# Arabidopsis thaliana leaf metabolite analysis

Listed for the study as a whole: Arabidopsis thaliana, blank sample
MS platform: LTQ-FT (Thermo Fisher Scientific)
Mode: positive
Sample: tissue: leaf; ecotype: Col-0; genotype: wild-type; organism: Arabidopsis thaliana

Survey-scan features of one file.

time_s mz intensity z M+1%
330 377.041 8.2e3 - -
331 490.177 3.3e4 - -
331 376.041 9.6e3 - -
332 396.259 1.8e4 - -
332 311.995 1.4e4 - -
334 394.111 2.3e4 - -
334 609.265 5.8e3 - -
336 610.284 2.5e4 - -
337 937.885 6.5e3 - -
339 325.113 1.5e4 - -
340 939.869 6.9e3 - -
342 1236.767 2.4e4 1 86
343 353.084 7.5e3 - -
345 1139.595 5.5e3 - -
346 1126.687 6.2e3 - -
347 1141.658 1.4e4 - -
347 440.097 6.5e3 - -
348 249.206 3.0e4 - -
350 277.089 8.9e3 - -
350 1142.657 5.1e3 - -
351 293.063 2.5e4 - -
351 250.209 6.0e3 - -
351 379.038 4.3e3 - -
352 746.328 2.1e4 1 47
352 1125.684 1.9e4 - -
352 272.134 1.1e4 - -
352 607.265 8.9e3 - -
352 531.189 6.5e3 - -
354 370.171 6.9e3 - -
356 249.206 2.9e4 - -
356 816.986 5.1e3 - -
358 458.187 1.6e4 - -
360 527.158 2.3e4 - -
360 325.115 9.7e3 - -
361 707.221 2.7e4 - -
361 504.192 1.9e4 - -
361 702.266 1.9e4 - -
361 704.213 1.8e4 - -
361 875.271 1.7e4 - -
361 953.435 1.2e4 - -
